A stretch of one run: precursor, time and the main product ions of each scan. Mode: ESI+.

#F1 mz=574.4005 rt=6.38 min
strong (>30%): 516.2845 556.2839 557.1921 565.4473
medium (5-30%): 336.1329 386.0086 459.1621 488.5721 514.0819 515.2059 517.2348 519.1945 521.2470 528.1038 530.3157 539.3604 559.5753 566.9203

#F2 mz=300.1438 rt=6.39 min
strong (>30%): 240.0262 282.2353 283.2015
medium (5-30%): 157.1564 169.1663 170.0768 211.8481 226.0536 241.1434 243.0892 254.2273 255.1104 258.2008 258.9724 264.2901 265.0896 268.0322 284.1881

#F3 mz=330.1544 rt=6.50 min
strong (>30%): 268.2537
medium (5-30%): 115.0600 186.1160 258.1096 269.2584 270.2220
weak (<5%): 130.0812 145.0893 240.2640 273.0458 274.0760 311.3862 312.3150 313.1583

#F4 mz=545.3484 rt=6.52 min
strong (>30%): 184.0383 527.3079
medium (5-30%): 185.0274 526.2609 545.3452
weak (<5%): 485.0590 486.3878 528.3422

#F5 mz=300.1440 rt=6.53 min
strong (>30%): 264.2245 282.2108 283.2157
medium (5-30%): 168.2102 184.1986 207.1877 239.0803 240.2699 241.1271 242.1900 244.1668 256.1632 257.2971 265.1378 277.0181
weak (<5%): 175.0495 222.2526 226.1877

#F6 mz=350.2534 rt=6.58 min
strong (>30%): 171.1198
medium (5-30%): 115.0936 133.1043 143.0887 218.1570 350.2539
weak (<5%): 117.0729 135.0836

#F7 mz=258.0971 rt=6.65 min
strong (>30%): 95.0877 240.2514 241.2042
medium (5-30%): 173.1471 174.2180 183.1420 186.1236 198.1194 199.0610 200.0905 200.9897 213.0255 215.2045 216.9050 222.0676 225.2872 230.1370 239.0048

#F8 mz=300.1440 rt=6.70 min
strong (>30%): 282.2583 283.1933
medium (5-30%): 111.0944 147.1346 199.1180 212.1277 222.2041 240.1738 254.1194 255.0301 256.2208 264.2195 265.0976 272.1635 285.2231
weak (<5%): 114.9439 168.0491 208.0346

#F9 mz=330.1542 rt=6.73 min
strong (>30%): 186.0352 187.0380 270.1576 330.1587
medium (5-30%): 145.1865 188.1068 207.0826 208.1116 258.0873 268.2506 269.2297 311.2575 312.2892 313.2640
weak (<5%): 147.9068 228.1994 237.1794 267.2855

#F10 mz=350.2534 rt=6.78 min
strong (>30%): 171.1198
medium (5-30%): 115.0936 133.1043 143.0887 218.1570 350.2540
weak (<5%): 117.0729 135.0836

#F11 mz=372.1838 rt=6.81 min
strong (>30%): 143.0661 144.0298 340.2067 354.2637 355.2169
medium (5-30%): 145.0497 186.1075 336.1788 339.3070 353.2647
weak (<5%): 312.2341 316.2414 328.4014 363.0096

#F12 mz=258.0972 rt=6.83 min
strong (>30%): 186.0985 201.0603 230.2055 241.2175
medium (5-30%): 59.0335 84.1087 115.0983 136.1461 161.2088 176.2260 187.2124 194.9594 199.0916 199.9471 202.0486 217.0069 221.9211 226.2032

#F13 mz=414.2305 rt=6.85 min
strong (>30%): 203.1263 397.2752
medium (5-30%): 143.0952 184.9851 204.1801 295.3225 296.2759 301.1047 356.2719 357.1838 395.3620 396.3270
weak (<5%): 129.1727 285.1616 299.2643 302.2956 341.3257 353.3705

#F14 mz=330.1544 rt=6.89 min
strong (>30%): 185.9864 268.3282 270.3296 312.2538
medium (5-30%): 120.1499 145.1183 187.1613 207.1338 227.1658 238.2839 255.1765 256.1228 258.1205 274.1929 284.2579 294.1906 311.2647 313.2363

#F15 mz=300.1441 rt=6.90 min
strong (>30%): 137.1208 225.1762 240.1273 244.2680 254.2864 258.2957 281.2259 283.2324 285.2943
medium (5-30%): 92.0870 106.0948 126.1326 172.2028 174.9312 241.0108 245.2758 264.1337 272.3128

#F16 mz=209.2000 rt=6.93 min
strong (>30%): 149.0188 166.9042 191.0376
medium (5-30%): 139.0814 182.1870 192.0591

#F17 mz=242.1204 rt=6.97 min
strong (>30%): 182.1131 183.1534 196.0736 206.2171 207.1601 214.2137 224.1602 225.0978
medium (5-30%): 58.0353 106.0949 156.1952 172.1823 186.2084 189.2052 200.1502 205.1758 210.1821 218.9989

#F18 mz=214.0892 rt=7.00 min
strong (>30%): 195.2449 196.1492 197.1633
medium (5-30%): 81.0222 97.9965 142.1509 157.0921 158.1371 179.1366 185.0809
weak (<5%): 85.9162 114.1137 115.9243 150.0887 155.0666 161.0947

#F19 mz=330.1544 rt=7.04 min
strong (>30%): 186.0420 270.3081 312.2141
medium (5-30%): 102.1138 130.1275 145.1623 207.1404 237.2997 238.2729 251.1150 254.2661 258.1604 269.2849 271.9487 281.1850 294.1613 311.2479 313.0565

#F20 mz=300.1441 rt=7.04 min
strong (>30%): 228.2402 240.1850 282.1360 283.1844
medium (5-30%): 89.0839 136.0221 168.1647 199.1781 232.1597 240.8688 243.2216 253.2871 255.1337 257.2808 258.2819 259.1267 276.7655 280.9766

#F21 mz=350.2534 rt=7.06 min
strong (>30%): 171.1199
medium (5-30%): 115.0937 133.1044 143.0887 218.1571 350.2543
weak (<5%): 117.0730 135.0837

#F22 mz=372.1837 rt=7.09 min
strong (>30%): 186.1077 354.4273 355.2595
medium (5-30%): 132.1201 133.0335 162.1936 228.1078 229.1725 242.1626 259.1450 300.1783 301.3304 313.2333 330.2544 335.6588 336.3352 337.1896 356.1065

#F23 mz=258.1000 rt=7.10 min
strong (>30%): 240.2315
medium (5-30%): 58.0181 90.1034 95.1255 109.0431 151.8756 173.1359 176.1201 186.1155 197.9239 202.1447 216.8185 222.0795 228.1192 230.2864 241.0650
weak (<5%): 184.1368 215.1188

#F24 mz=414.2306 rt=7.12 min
strong (>30%): 396.2788 397.2419
medium (5-30%): 129.1146 130.0641 271.2498 301.1372 313.2448 351.2337 357.1216 378.0648 395.3100 405.7533
weak (<5%): 131.1167 314.2672 354.2835 355.2208 356.0840 361.2467

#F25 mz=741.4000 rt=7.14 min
strong (>30%): 683.3461
medium (5-30%): 341.3050 383.3155 395.3149 627.2844 741.4023
weak (<5%): 219.1742

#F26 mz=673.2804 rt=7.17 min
strong (>30%): 561.1560 617.2192
medium (5-30%): 198.9921 331.0859 387.1485 505.0942

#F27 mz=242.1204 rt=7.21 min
strong (>30%): 182.0686 198.2023 199.2124 224.1971 225.2034
medium (5-30%): 158.0558 168.0501 200.2180 206.1128
weak (<5%): 165.1005 185.1844 200.9797 207.0520

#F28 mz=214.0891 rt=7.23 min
strong (>30%): 157.9790 161.1413 171.0418 196.0084 197.1819
medium (5-30%): 114.1050 122.9920 126.1322 142.0306 154.0506 155.1348 157.0944 168.9975 173.0355 178.1604 179.2153 186.2205
weak (<5%): 133.1281

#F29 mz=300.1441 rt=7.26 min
strong (>30%): 282.2705 283.1114 300.1428
medium (5-30%): 106.1165 134.0945 154.1936 167.9992 215.0235 239.2203 240.1119 241.1107 254.1115 258.7479 263.9987
weak (<5%): 207.1111 244.1948 268.2394 281.2878

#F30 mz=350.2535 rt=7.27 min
strong (>30%): 171.1198
medium (5-30%): 115.0936 133.1042 143.0886 218.1570 350.2540
weak (<5%): 117.0729 135.0836

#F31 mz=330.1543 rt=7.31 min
strong (>30%): 101.0026 186.0739 269.3083 270.2560 271.1407 311.2992 312.2714 313.2632
medium (5-30%): 100.1198 143.0377 145.1380 207.1675 254.2304 256.2749 258.1910 273.1814 274.1367 289.1558

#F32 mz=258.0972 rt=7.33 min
strong (>30%): 173.1781 201.2033 240.2418 241.1643
medium (5-30%): 90.1065 125.8920 147.1801 159.1043 168.1715 185.9822 187.1387 198.0837 199.0596 202.2008 216.1213 228.1886 229.1606 239.2678

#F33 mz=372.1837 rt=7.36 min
strong (>30%): 312.1677 353.2930 354.2297 355.3767 356.0913
medium (5-30%): 132.0536 133.0609 143.9630 185.9979 187.2385 283.2803 311.3095 314.0936 315.0514 325.3139 329.2205 330.2209 331.2141

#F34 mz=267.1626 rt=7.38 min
strong (>30%): 249.1453
medium (5-30%): 83.1167 95.0687 111.1456 123.1269 129.1070 151.0989 155.1561 165.0737 169.1401 171.2143 175.9820 177.1434 179.1335 209.1560 225.1926 231.1801
weak (<5%): 130.0950

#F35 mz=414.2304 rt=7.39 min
strong (>30%): 345.1334 395.3598 396.2439 397.2486
medium (5-30%): 185.0692 186.0445 282.2379 301.1898 302.2494 329.1447 346.2793 353.2104 354.2560 355.2276 356.2738 357.2333 378.4386 405.8965

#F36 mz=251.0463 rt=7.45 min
strong (>30%): 191.0463 233.1656
medium (5-30%): 109.0487 117.1395 121.1245 123.1259 150.1017 151.1629 153.1882 169.0873 175.0511 193.1985 195.1480 205.2281 209.0519 215.0721 221.0898 232.1798

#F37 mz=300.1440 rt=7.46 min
strong (>30%): 254.2173
medium (5-30%): 72.0829 90.1097 282.2083 283.2245
weak (<5%): 240.0006 255.1941 294.8792

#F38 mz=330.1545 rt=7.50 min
strong (>30%): 145.1121 186.0329 258.0194 268.2704 270.2531 311.1223 312.2690 313.1924
medium (5-30%): 73.0909 83.0864 101.0577 211.2229 237.2397 238.2304 255.2992 269.3359 274.0945 284.2114

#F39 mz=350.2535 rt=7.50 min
strong (>30%): 171.1199
medium (5-30%): 115.0937 133.1043 143.0887 218.1570 350.2542
weak (<5%): 117.0729 135.0836

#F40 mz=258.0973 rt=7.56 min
strong (>30%): 109.0791 186.0525 198.1180 199.0652 199.9850 201.1778 215.1972 216.0112 218.0565 220.1484 222.1812 229.9932 241.1666
medium (5-30%): 101.0180 132.9504 174.0942 197.2208 217.0411

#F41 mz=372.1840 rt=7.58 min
strong (>30%): 132.0157 133.0901 186.0836 283.3112 312.3607 354.2505 355.2481 356.0180
medium (5-30%): 162.1636 240.1293 314.0320 316.1466 325.3713 326.3437 329.3226 336.9247 353.3787 362.9718

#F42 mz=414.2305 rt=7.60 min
strong (>30%): 301.2052 357.2335 396.2684 397.2885
medium (5-30%): 147.9345 282.0251 328.8212 345.1212 346.1136 354.2405 355.2573 358.1686 368.1465 372.2709 378.1551 386.3115 395.3092 406.1574

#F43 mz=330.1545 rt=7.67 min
strong (>30%): 145.1490 186.0751 268.2782 270.2704 274.1680 312.2056 313.2318
medium (5-30%): 73.0750 180.1037 232.0861 238.0304 246.1248 255.2351 256.2681 258.1823 269.3016 288.3335 311.2317

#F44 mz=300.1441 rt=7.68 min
strong (>30%): 90.0892 268.2706
medium (5-30%): 106.0756 240.1423 269.1313 282.2261 283.2231
weak (<5%): 95.0667 168.0103 173.1846 242.1558 257.2607 272.1318

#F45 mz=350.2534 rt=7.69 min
strong (>30%): 171.1199
medium (5-30%): 115.0937 133.1043 143.0887 218.1570 350.2542
weak (<5%): 117.0729 135.0837

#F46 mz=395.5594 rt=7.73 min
strong (>30%): 95.0861
weak (<5%): 94.0799

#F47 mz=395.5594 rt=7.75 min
strong (>30%): 95.0932
medium (5-30%): 349.4288

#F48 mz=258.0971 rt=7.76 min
strong (>30%): 110.1254 147.1433 174.0150 197.9280 215.2521 222.0819 240.2990 241.1927
medium (5-30%): 109.0846 123.1118 135.0930 137.1180 171.0598 185.9107 197.2239 223.2775 226.1524 243.2641

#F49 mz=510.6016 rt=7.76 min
strong (>30%): 163.1168 164.1229 191.0896 192.0956 193.1017 210.1286
medium (5-30%): 133.0841 162.1106 255.2320
weak (<5%): 134.0903 209.1222

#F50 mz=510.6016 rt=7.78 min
strong (>30%): 192.0649 210.0990 464.5616 491.5961 492.6534 493.3782
medium (5-30%): 163.1145 191.0851 193.0617 209.1546 211.0704 255.2068
weak (<5%): 150.0647 164.1172 490.8607

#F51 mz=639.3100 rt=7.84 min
strong (>30%): 527.1866 583.2488
medium (5-30%): 394.0898 395.0922 526.1841 582.2458 639.3120
weak (<5%): 338.0269 393.0863

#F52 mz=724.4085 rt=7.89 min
strong (>30%): 638.2748
medium (5-30%): 384.1740 406.1801 513.0439 637.4171 645.2771 656.2089 664.3703 665.7855 666.5082 667.6680 668.3587 675.6357 690.6638 692.9708 706.6188 707.5917 712.1438

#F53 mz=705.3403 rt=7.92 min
strong (>30%): 637.4977 645.5126 646.4274 675.3983 677.3079 696.8381
medium (5-30%): 183.9872 581.3159 638.5075 647.4176 649.2070 655.3954 659.3032 668.9781 673.5642 678.7990 687.1731 688.6055

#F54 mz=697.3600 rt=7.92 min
strong (>30%): 637.2941
medium (5-30%): 638.2799 659.3033 660.3520 688.4005 697.3497
weak (<5%): 667.1580 679.4334

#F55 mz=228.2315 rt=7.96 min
strong (>30%): 116.1530 129.0475 144.1879 156.1758 175.2074 193.1828 211.1709
medium (5-30%): 57.0462 70.9468 74.0564 139.0624 153.1799 171.1413 182.1973

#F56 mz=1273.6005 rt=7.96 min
strong (>30%): 581.2426
medium (5-30%): 337.0238 393.0868 525.1829 637.3051

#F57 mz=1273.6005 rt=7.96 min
strong (>30%): 581.1964 637.2336
medium (5-30%): 525.1012
weak (<5%): 637.8842

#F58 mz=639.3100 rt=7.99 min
strong (>30%): 527.1862 583.2485
medium (5-30%): 394.0896 395.0912 526.1834 582.2457 639.3112
weak (<5%): 337.0237 338.0268 393.0859

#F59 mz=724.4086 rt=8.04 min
strong (>30%): 638.2544 665.4156 666.4418 667.2747 680.4102 706.1364 707.2572
medium (5-30%): 350.7247 518.3647 626.6609 656.3066 675.3608 678.2964 681.4744 688.3467 690.5026 692.5805 695.2955

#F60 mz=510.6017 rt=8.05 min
strong (>30%): 163.1167 164.1229 191.0896 192.0956 193.1016 210.1285
medium (5-30%): 133.0840 162.1105
weak (<5%): 134.0903 184.0735 209.1224

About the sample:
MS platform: LTQ Velos ETD
Run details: run type: pooled QC; method: lipidomics LC-MS/MS positive mode
Project: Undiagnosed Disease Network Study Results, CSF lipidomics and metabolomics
